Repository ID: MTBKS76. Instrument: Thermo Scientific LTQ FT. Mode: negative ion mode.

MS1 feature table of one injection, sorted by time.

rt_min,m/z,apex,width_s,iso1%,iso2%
18.97,817.130,6.0e3,9,-,-
18.97,871.126,4.8e3,11,-,-
19.00,686.179,4.3e4,11,27,-
19.00,887.251,2.6e4,11,42,-
19.00,403.126,7.1e3,16,-,-
19.00,357.120,7.0e3,13,-,-
19.00,565.158,6.3e3,13,-,-
19.00,815.193,6.2e3,13,55,-
19.03,1097.306,1.6e4,15,53,-
19.03,461.131,1.2e4,14,-,-
19.03,865.300,1.0e4,13,-,-
19.03,401.110,6.2e3,9,-,-
19.06,593.247,2.5e4,14,28,-
19.06,700.195,6.2e3,11,-,-
19.09,331.104,1.2e4,23,-,-
19.12,739.136,1.4e4,9,28,-
19.12,845.114,8.0e3,9,-,-
19.12,661.120,7.3e3,11,-,-
19.12,387.094,5.7e3,12,-,-
19.16,951.245,1.8e4,9,41,16
19.18,333.120,5.3e3,19,-,-
19.24,902.221,6.9e3,17,41,-
19.24,939.494,5.7e3,17,49,-
19.27,674.204,3.5e4,17,34,6
19.27,977.298,2.2e4,10,48,17
19.27,567.045,1.5e4,15,24,58
19.27,455.052,1.0e4,15,22,-
19.27,383.052,7.0e3,15,-,-
19.27,871.166,6.4e3,12,39,59
19.27,549.057,4.8e3,13,-,-
19.30,701.174,2.1e4,17,-,-
19.30,361.070,1.9e4,17,15,29
19.30,461.069,1.2e4,17,26,-
19.30,687.172,1.2e4,12,27,-
19.30,707.185,1.1e4,35,-,-
19.30,999.281,9.5e3,10,-,-
19.30,741.165,9.1e3,13,46,-
19.30,163.040,8.0e3,19,-,-
19.30,347.075,6.2e3,15,17,-
19.30,439.087,6.1e3,15,16,-
19.30,735.148,5.2e3,13,-,-
19.32,880.238,2.0e4,19,40,14
19.32,699.215,7.3e3,12,-,-
19.35,921.271,1.3e4,17,42,-
19.35,677.232,1.2e4,15,29,-
19.35,451.219,7.9e3,13,22,-
19.35,695.222,7.2e3,10,36,-
19.38,667.190,1.7e4,20,32,-
19.41,415.125,9.6e3,16,21,-
19.41,774.106,5.3e3,45,45,-
19.43,369.120,1.6e4,11,16,-
19.43,433.209,5.5e3,15,-,-
19.43,437.107,5.1e3,15,-,-
19.46,695.185,1.9e4,14,46,-
19.46,409.076,1.4e4,14,22,-
19.46,387.167,1.3e4,16,18,-
19.46,725.126,6.8e3,11,-,-
19.49,663.156,4.5e4,13,29,5
19.49,622.123,2.4e4,31,25,-
19.49,693.226,1.0e4,13,29,-
19.49,937.265,9.7e3,9,41,-
19.49,690.200,9.0e3,11,31,-
19.49,441.162,8.4e3,16,-,-
19.49,949.266,8.4e3,13,48,-
19.49,731.144,8.2e3,13,21,-
19.49,561.058,7.9e3,14,27,49
19.49,683.185,7.7e3,9,39,-
19.49,896.232,5.4e3,11,61,-
19.49,455.081,5.0e3,13,-,-
19.49,653.128,5.0e3,13,-,-
19.49,179.035,4.9e3,14,-,-
19.51,947.308,9.9e3,13,42,-
19.51,191.056,7.5e3,68,-,-
19.51,837.121,6.2e3,13,-,-
19.57,515.140,8.1e3,13,-,-
19.57,401.146,7.0e3,15,-,-
19.57,621.117,5.6e3,13,-,-
19.57,753.285,5.5e3,11,29,-
19.59,365.182,1.9e4,13,15,-
19.59,700.242,5.1e3,17,38,-
19.62,419.118,1.7e4,14,18,-
19.62,705.227,1.2e4,18,36,-
19.62,703.269,7.0e3,12,34,-
19.62,571.101,6.2e3,17,-,-
19.62,906.275,6.0e3,17,48,-
19.65,576.117,5.6e3,58,-,-
19.71,319.140,1.1e4,15,13,-
19.71,727.210,7.5e3,26,38,-
19.75,773.218,1.5e4,21,32,-
19.75,457.100,1.2e4,39,21,-
19.75,534.103,7.5e3,12,24,-
19.81,343.104,1.7e4,17,15,-
19.81,894.227,1.4e4,14,34,-
19.88,220.959,1.6e4,66,-,-
19.94,404.150,1.3e4,83,-,-
19.94,299.091,5.0e3,18,-,-
19.97,377.107,2.4e4,18,-,-
19.97,483.084,1.8e4,18,19,67
19.97,638.118,7.8e3,12,-,-
19.97,445.095,4.9e3,18,-,-
